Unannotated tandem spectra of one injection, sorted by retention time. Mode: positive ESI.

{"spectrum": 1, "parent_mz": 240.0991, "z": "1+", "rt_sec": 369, "msms": [[86.1011, 3], [155.0210, 4], [168.0980, 2], [169.0330, 1], [171.1091, 1], [195.1651, 3], [196.0261, 2], [211.0931, 25], [212.0841, 100], [213.1091, 12], [213.9651, 2], [221.0041, 1], [222.0731, 2], [223.1251, 3]]}

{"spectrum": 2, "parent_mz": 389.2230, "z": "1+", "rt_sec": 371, "msms": [[210.1261, 1], [245.1771, 13], [245.9311, 1], [323.1910, 86], [324.1070, 4], [353.1771, 9], [370.3430, 3], [371.2260, 100], [372.2300, 4]]}

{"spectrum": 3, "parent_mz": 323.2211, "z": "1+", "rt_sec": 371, "msms": [[96.0750, 1], [108.0981, 3], [117.1311, 5], [122.0900, 2], [135.1151, 6], [136.0871, 2], [141.1151, 6], [164.1201, 76], [165.1531, 8], [210.1121, 93], [211.1091, 11], [255.2071, 2], [267.1181, 2], [277.1561, 100], [278.1450, 26], [305.1611, 3]]}

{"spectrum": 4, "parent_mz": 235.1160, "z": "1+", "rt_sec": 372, "msms": [[70.0290, 11], [86.9990, 9], [120.0411, 38], [120.8961, 2], [130.0691, 27], [131.0091, 1], [132.0351, 7], [150.1181, 1], [157.9971, 2], [166.0541, 5], [172.0711, 3], [174.1310, 12], [176.0351, 11], [189.1551, 13], [190.1400, 3], [191.1400, 7], [200.0601, 5], [200.9591, 3], [206.0470, 7], [207.1170, 28], [208.1781, 8], [217.0871, 5], [218.1231, 100], [219.0880, 13]]}

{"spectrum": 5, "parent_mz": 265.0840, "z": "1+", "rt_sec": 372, "msms": [[111.9880, 2], [148.9380, 2], [162.1960, 2], [166.9940, 27], [168.1570, 5], [169.1260, 23], [178.1210, 2], [190.9131, 4], [193.1670, 3], [195.1041, 32], [195.9730, 8], [204.1380, 2], [205.0271, 3], [206.0941, 100], [207.1180, 12], [207.9661, 11], [209.0471, 12], [211.1711, 46], [212.1300, 5], [213.1611, 9], [218.0620, 5], [219.0651, 86], [220.1410, 23], [221.0391, 18], [222.1601, 54], [223.0911, 89], [224.1221, 9], [234.0911, 4], [235.1011, 73], [236.0390, 82], [237.1091, 97], [238.0601, 26], [247.1101, 68], [248.2101, 9], [248.9420, 5], [259.0630, 2]]}

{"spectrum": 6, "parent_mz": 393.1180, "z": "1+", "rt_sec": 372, "msms": [[184.0790, 2], [235.0541, 3], [235.9790, 2], [245.0441, 5], [248.1230, 7], [250.1331, 4], [261.2010, 5], [267.1681, 4], [272.1201, 4], [277.1241, 6], [278.2121, 3], [279.1461, 11], [280.1151, 6], [291.0810, 2], [301.1220, 3], [305.1420, 2], [314.0731, 5], [315.0941, 17], [316.0540, 4], [326.2260, 3], [333.2001, 12], [334.2001, 2], [345.1150, 92], [346.1230, 33], [347.1320, 5], [348.1681, 6], [356.2731, 2], [357.1271, 8], [358.2440, 2], [363.1411, 4], [364.1201, 7], [365.1481, 6], [366.2541, 3], [374.2501, 15], [375.0800, 100], [376.1020, 38]]}

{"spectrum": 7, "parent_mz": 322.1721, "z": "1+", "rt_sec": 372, "msms": [[135.0440, 1], [148.1760, 2], [163.0961, 38], [164.1171, 15], [165.0661, 13], [165.9891, 2], [191.1090, 2], [209.2101, 29], [210.1900, 9], [263.2590, 1], [276.1351, 100], [277.1681, 29], [293.1761, 4], [305.0821, 2]]}

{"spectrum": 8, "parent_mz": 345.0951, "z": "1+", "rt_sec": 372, "msms": [[244.1040, 2], [256.9650, 3], [258.0230, 2], [259.8790, 1], [271.1151, 88], [272.0591, 23], [285.1161, 100], [286.1100, 16], [299.2610, 3], [300.1680, 1], [301.0741, 3], [302.0720, 19], [303.0670, 14], [317.1871, 8], [327.2061, 9], [327.9460, 2]]}

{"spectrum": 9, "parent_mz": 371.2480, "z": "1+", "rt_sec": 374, "msms": [[196.1610, 2], [210.1720, 2], [245.2701, 1], [305.2130, 2], [307.1611, 1], [323.2340, 100], [324.3000, 4], [325.2301, 5], [326.1290, 1], [335.2021, 6], [336.1340, 1], [342.0870, 1], [343.3100, 1], [352.3981, 1], [353.2150, 44], [354.1660, 13], [355.0961, 1]]}

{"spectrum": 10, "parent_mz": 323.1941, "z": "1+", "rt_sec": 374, "msms": [[96.0991, 1], [108.0191, 3], [113.0890, 1], [117.1091, 5], [122.0550, 1], [132.0821, 1], [135.0970, 6], [136.1190, 1], [141.1430, 8], [141.9880, 2], [164.0581, 80], [165.0911, 13], [210.1411, 93], [211.1161, 13], [255.1911, 4], [267.0550, 3], [277.1541, 100], [278.1790, 33], [305.1741, 5]]}

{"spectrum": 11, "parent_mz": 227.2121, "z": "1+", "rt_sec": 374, "msms": [[67.9931, 8], [86.0831, 100], [87.0580, 4], [108.9520, 1], [125.9711, 2], [136.1281, 34], [141.1160, 1], [143.1001, 7], [153.1091, 16], [154.1210, 8], [165.1871, 1], [166.1081, 3], [171.0971, 7], [182.0850, 5], [184.0960, 1], [199.1881, 82], [200.1550, 10], [209.1731, 3], [210.1001, 14], [211.1421, 3]]}

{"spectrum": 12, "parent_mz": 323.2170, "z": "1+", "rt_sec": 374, "msms": [[107.0871, 1], [108.1360, 3], [113.0920, 1], [115.0441, 1], [117.0550, 4], [122.0730, 3], [135.0441, 5], [136.1121, 2], [141.1251, 8], [142.0691, 1], [164.1061, 86], [165.0431, 14], [192.0901, 2], [210.1261, 96], [211.1371, 14], [227.1370, 2], [255.2121, 3], [267.0550, 3], [277.1951, 100], [278.1650, 35], [279.0491, 1], [305.2151, 4], [306.1850, 2]]}

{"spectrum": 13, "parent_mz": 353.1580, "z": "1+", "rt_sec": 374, "msms": [[167.0611, 2], [178.1020, 2], [187.1501, 2], [194.1851, 2], [196.1060, 2], [211.9921, 1], [225.1491, 1], [237.1271, 2], [238.1411, 1], [239.1101, 1], [240.0600, 2], [253.2191, 1], [255.2050, 5], [256.2201, 2], [264.1650, 1], [279.1100, 1], [282.1370, 3], [282.9970, 2], [289.2081, 3], [292.0701, 1], [296.1270, 2], [305.1811, 100], [306.1121, 20], [307.1430, 7], [308.0520, 3], [322.2831, 1], [323.2121, 53], [324.1571, 10], [325.2110, 14], [326.2780, 2], [334.1350, 5], [335.1451, 56], [336.1351, 14], [337.0871, 1]]}

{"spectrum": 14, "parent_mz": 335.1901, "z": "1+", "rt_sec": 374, "msms": [[108.0111, 4], [118.0490, 5], [149.0820, 5], [179.1531, 5], [182.0231, 5], [191.0071, 5], [194.1571, 11], [195.0651, 7], [202.9461, 3], [206.1401, 4], [209.1750, 6], [220.1941, 6], [221.1140, 23], [222.0171, 13], [231.0381, 5], [237.0660, 18], [240.2361, 8], [240.9240, 5], [251.0630, 5], [261.2260, 10], [263.0601, 7], [277.2580, 3], [278.7610, 4], [286.0090, 3], [289.2010, 82], [290.1450, 7], [291.1470, 5], [292.7261, 4], [305.2130, 17], [305.8480, 3], [307.1960, 95], [308.2251, 53], [309.1581, 7], [316.2390, 5], [317.1851, 100], [318.1620, 15]]}

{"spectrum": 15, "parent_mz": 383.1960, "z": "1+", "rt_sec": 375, "msms": [[116.0660, 5], [142.1640, 3], [143.0130, 2], [166.9490, 2], [171.0720, 6], [172.0001, 3], [173.0631, 12], [211.1591, 4], [268.1660, 7], [280.0901, 1], [285.0510, 1], [286.1180, 100], [287.0751, 18], [296.1381, 8], [347.1721, 1], [356.2501, 1]]}

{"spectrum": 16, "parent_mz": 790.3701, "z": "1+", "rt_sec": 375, "msms": [[383.2020, 22], [440.3391, 9], [530.3671, 14], [553.2120, 11], [600.2220, 10], [601.3301, 10], [617.2560, 17], [626.9141, 9], [632.3370, 16], [643.7891, 11], [645.3181, 12], [674.3301, 10], [675.2120, 33], [676.2661, 25], [678.3810, 16], [682.2630, 10], [700.2911, 9], [704.8240, 10], [724.1400, 9], [725.2900, 15], [726.5220, 13], [740.3450, 10], [748.2151, 14], [753.3901, 56], [754.3381, 25], [756.0920, 24], [757.3781, 9], [762.2220, 23], [766.5041, 27], [767.3331, 16], [771.2801, 92], [772.3630, 100], [773.3491, 89], [774.3940, 10], [780.4321, 17], [782.1990, 13]]}

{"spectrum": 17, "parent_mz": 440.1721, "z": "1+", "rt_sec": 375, "msms": [[155.0740, 5], [166.9450, 1], [170.9530, 10], [189.0030, 3], [228.1491, 3], [240.1721, 6], [250.1121, 7], [268.1251, 13], [269.0280, 5], [278.9980, 1], [284.3050, 1], [286.1790, 100], [287.0601, 8], [297.0821, 2], [325.1121, 98], [326.0510, 10], [341.1691, 1], [383.0980, 3], [411.3860, 1], [422.1171, 40], [423.0561, 8], [423.7310, 1]]}

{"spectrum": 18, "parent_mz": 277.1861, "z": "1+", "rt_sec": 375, "msms": [[86.0951, 1], [113.1111, 17], [114.0101, 1], [117.1251, 2], [135.0190, 2], [135.9921, 2], [141.1531, 66], [142.1180, 4], [154.2000, 4], [164.1541, 100], [165.1091, 10], [177.1580, 1], [178.9840, 1], [186.1491, 1], [192.1371, 4], [193.1270, 1], [198.0071, 2], [221.1280, 2], [231.1700, 1], [232.1291, 1], [233.1781, 1], [234.0270, 2], [235.1840, 1], [247.9600, 2], [249.1040, 2], [250.2181, 3], [258.1641, 2], [259.0520, 2], [260.0140, 1]]}

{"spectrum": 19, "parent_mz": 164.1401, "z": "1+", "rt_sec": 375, "msms": [[81.0611, 21], [95.1011, 1], [96.0000, 5], [107.0611, 5], [108.0811, 28], [117.0730, 21], [121.0301, 2], [122.0911, 12], [135.0891, 100], [135.9841, 6]]}

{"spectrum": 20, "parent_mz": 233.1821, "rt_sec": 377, "msms": [[69.9950, 24], [120.0820, 2], [136.0840, 48], [136.9891, 2], [146.9591, 4], [164.2031, 6], [173.0461, 100], [174.0611, 8], [175.0491, 2], [188.1251, 48], [189.0890, 6], [191.2201, 1], [197.1230, 1], [204.0871, 1], [205.0430, 8], [206.0380, 2], [215.0881, 16], [216.1901, 2]]}

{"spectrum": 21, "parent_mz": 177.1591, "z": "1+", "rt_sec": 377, "msms": [[68.0261, 23], [82.0761, 15], [96.0481, 3], [120.1161, 5], [122.0831, 1], [132.1061, 29], [133.0221, 2], [134.0731, 3], [149.0391, 100], [150.0211, 4]]}

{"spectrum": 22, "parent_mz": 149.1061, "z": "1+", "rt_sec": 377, "msms": [[68.0041, 23], [82.0101, 20], [94.1101, 43], [104.0331, 20], [106.0420, 2], [107.0261, 3], [120.0680, 25], [121.1071, 100], [122.0741, 34], [123.0730, 1], [131.0600, 8], [132.0861, 78], [134.0471, 27], [144.0220, 2]]}

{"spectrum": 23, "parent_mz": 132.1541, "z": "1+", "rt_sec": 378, "msms": [[87.0380, 3], [94.0221, 4], [96.0500, 3], [105.0100, 3], [114.9731, 18], [117.0511, 100], [118.1560, 13]]}

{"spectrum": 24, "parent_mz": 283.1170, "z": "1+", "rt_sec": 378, "msms": [[167.1091, 3], [195.1311, 3], [211.1041, 21], [212.0680, 3], [213.0431, 1], [222.1221, 2], [223.1401, 11], [224.1161, 2], [235.1121, 16], [236.1190, 5], [237.1020, 3], [239.0901, 100], [240.0960, 19], [247.1111, 20], [248.0861, 4], [253.1181, 2], [265.0811, 21], [266.0580, 4]]}

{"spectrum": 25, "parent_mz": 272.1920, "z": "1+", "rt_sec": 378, "msms": [[116.0211, 6], [126.0691, 35], [143.9280, 3], [145.9350, 5], [159.0760, 6], [159.9930, 4], [162.1560, 6], [164.0080, 5], [165.1070, 2], [171.1260, 2], [178.1200, 4], [187.0710, 13], [191.8710, 4], [197.0830, 11], [210.9690, 2], [214.1930, 3], [215.2701, 8], [223.9920, 3], [225.1240, 5], [226.0811, 25], [226.9300, 8], [230.1780, 2], [239.0540, 11], [243.2401, 100], [244.0941, 30], [245.0601, 8], [246.9450, 4], [248.2000, 4], [252.8600, 4], [254.1811, 69], [255.1901, 32], [256.1140, 3], [265.1721, 32], [266.0610, 7], [269.0780, 6]]}

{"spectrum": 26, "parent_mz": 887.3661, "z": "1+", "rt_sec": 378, "msms": [[344.2241, 5], [356.2820, 8], [381.1761, 18], [431.1170, 5], [438.2080, 6], [460.1250, 8], [488.2341, 10], [494.1431, 6], [531.1191, 11], [553.2120, 30], [554.2531, 6], [559.2690, 10], [570.2350, 8], [666.2500, 12], [670.2970, 7], [673.2311, 24], [687.2341, 18], [688.4351, 7], [698.3110, 26], [712.3541, 6], [715.3281, 100], [716.3121, 41], [717.2801, 13], [727.3550, 11], [744.1661, 16], [755.2401, 14], [756.2430, 7], [772.3101, 18], [773.3260, 13], [790.3680, 96], [791.2100, 31], [852.3900, 6], [853.2890, 9], [869.3621, 50], [870.2991, 84], [871.3171, 45]]}

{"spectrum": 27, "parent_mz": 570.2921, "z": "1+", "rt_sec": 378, "msms": [[170.8861, 4], [242.0650, 9], [259.1050, 4], [329.1660, 4], [339.0700, 5], [356.2121, 17], [370.2520, 7], [371.2281, 7], [381.1620, 25], [387.0740, 4], [394.2320, 4], [398.1930, 100], [399.1330, 17], [410.2310, 9], [421.1010, 5], [427.1470, 8], [438.1400, 21], [450.1350, 5], [450.9661, 4], [455.1811, 9], [456.0500, 6], [457.0921, 4], [473.2411, 31], [474.3061, 13], [484.2070, 5], [492.0330, 4], [508.1710, 5], [510.1580, 9], [526.3401, 9], [527.3141, 5], [535.1810, 11], [536.1480, 23], [552.1921, 46], [553.2361, 80], [554.3391, 9], [560.7370, 4]]}

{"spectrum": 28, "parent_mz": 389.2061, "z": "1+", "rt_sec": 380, "msms": [[210.1520, 1], [245.1311, 13], [323.1771, 100], [324.2120, 7], [353.1421, 9], [354.1001, 2], [371.1871, 100], [372.0531, 5]]}

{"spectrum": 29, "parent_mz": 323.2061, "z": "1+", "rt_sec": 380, "msms": [[96.0270, 1], [108.0531, 3], [117.0671, 5], [122.0711, 1], [132.0790, 1], [135.0861, 5], [136.0150, 1], [141.0931, 9], [164.1151, 89], [165.0881, 11], [192.0510, 1], [210.1561, 94], [211.1410, 11], [255.2031, 2], [267.1591, 2], [277.1781, 100], [278.1681, 29], [278.9751, 2], [305.1920, 3]]}

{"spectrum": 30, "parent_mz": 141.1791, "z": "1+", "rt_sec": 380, "msms": [[70.0121, 5], [84.1181, 5], [84.9930, 3], [95.9651, 1], [112.0191, 4], [113.0571, 16], [124.0861, 100]]}

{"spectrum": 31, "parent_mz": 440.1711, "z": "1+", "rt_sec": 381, "msms": [[155.0461, 7], [171.0610, 8], [173.1420, 1], [211.0571, 1], [212.0371, 2], [228.0511, 2], [240.0801, 3], [241.0200, 2], [250.1420, 4], [268.0891, 16], [269.0061, 2], [270.1100, 2], [286.1960, 100], [287.1060, 11], [297.1771, 2], [325.1261, 90], [326.0990, 16], [327.0260, 1], [343.0870, 2], [383.1281, 6], [384.0210, 1], [403.9940, 1], [422.1730, 32], [423.1720, 9]]}

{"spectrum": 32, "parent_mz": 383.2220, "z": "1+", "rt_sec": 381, "msms": [[114.1001, 2], [116.0931, 6], [142.0160, 3], [171.0531, 8], [172.0411, 1], [173.0311, 19], [174.1301, 2], [211.0670, 4], [268.1111, 3], [269.0490, 2], [280.1360, 3], [281.1721, 1], [286.0751, 100], [287.0531, 20], [296.1050, 5], [297.1640, 1], [365.1220, 3], [366.1640, 1]]}

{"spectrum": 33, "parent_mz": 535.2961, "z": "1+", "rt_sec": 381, "msms": [[211.1551, 8], [212.1851, 5], [228.0281, 3], [250.2451, 4], [268.1490, 23], [269.0231, 4], [280.1861, 4], [297.1360, 16], [325.1490, 35], [326.1320, 5], [336.2201, 7], [337.1431, 3], [353.1481, 12], [381.2101, 9], [393.1350, 16], [394.2310, 6], [410.2830, 4], [420.0490, 3], [422.1620, 12], [423.2371, 8], [432.0310, 7], [438.2331, 30], [439.2941, 5], [448.2231, 15], [450.2501, 8], [478.0980, 6], [479.1631, 4], [489.2050, 4], [490.5011, 3], [491.3661, 5], [507.2851, 100], [508.2451, 35], [509.0450, 4], [517.2131, 67], [518.1351, 12], [519.2281, 4]]}

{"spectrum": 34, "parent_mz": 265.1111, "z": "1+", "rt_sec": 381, "msms": [[122.0601, 5], [148.1060, 2], [167.0150, 27], [168.0441, 8], [169.0900, 16], [170.7920, 2], [181.9130, 2], [185.1201, 11], [185.9750, 2], [193.0520, 7], [195.1441, 26], [195.9521, 5], [206.0771, 17], [207.0441, 5], [208.0431, 4], [209.2171, 4], [210.0451, 3], [211.1050, 17], [212.1480, 7], [213.1000, 4], [218.0921, 8], [219.0741, 18], [219.9651, 6], [221.1300, 12], [222.1061, 63], [223.1141, 73], [224.0100, 11], [235.0721, 100], [236.0871, 64], [237.0930, 78], [238.0611, 35], [239.2751, 2], [246.1131, 15], [247.1061, 42], [248.1421, 10], [249.8760, 2]]}

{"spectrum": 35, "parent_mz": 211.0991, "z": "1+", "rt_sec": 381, "msms": [[115.0330, 1], [140.9831, 8], [167.0581, 12], [169.0721, 100], [170.0901, 7], [181.9770, 2], [185.2311, 3], [193.0901, 99], [194.1171, 13], [195.0390, 1], [203.9801, 5], [205.1180, 26], [206.0371, 26], [207.1810, 10], [207.9320, 2]]}

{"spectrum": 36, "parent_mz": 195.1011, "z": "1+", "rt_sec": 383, "msms": [[125.9390, 5], [151.9400, 4], [155.1300, 4], [167.1211, 100], [168.0661, 36], [168.9930, 5], [169.8570, 5], [179.9500, 4], [185.0320, 9]]}

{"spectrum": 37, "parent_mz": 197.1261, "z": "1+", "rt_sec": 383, "msms": [[86.0010, 3], [113.0600, 2], [117.1051, 3], [129.1361, 11], [140.0111, 3], [141.1231, 10], [143.0850, 2], [167.1011, 5], [168.1690, 19], [169.0350, 5], [191.0850, 3], [192.0260, 45], [193.0801, 100], [194.0821, 16], [195.0751, 16]]}

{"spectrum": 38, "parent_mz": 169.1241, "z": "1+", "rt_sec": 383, "msms": [[69.9251, 2], [113.0920, 1], [124.1291, 65], [140.0641, 2], [141.0981, 100], [152.1851, 2]]}

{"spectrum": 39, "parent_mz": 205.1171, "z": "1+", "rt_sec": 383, "msms": [[178.4150, 17], [179.8281, 25], [190.4231, 30], [200.9511, 100]]}

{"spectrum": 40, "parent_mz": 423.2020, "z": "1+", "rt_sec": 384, "msms": [[279.1740, 15], [280.2211, 1], [356.4160, 1], [357.1620, 79], [358.2171, 6], [387.1481, 10], [388.2041, 2], [404.0011, 1], [405.1911, 100], [406.1340, 7]]}

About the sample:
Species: Trichophyton erinacei
Mass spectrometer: Orbitrap Fusion
This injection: medium: Sabouraud dextrose broth; material: culture broth extract; strain: IMI 101051; extract: HP-20 resin, acetone eluate
Study: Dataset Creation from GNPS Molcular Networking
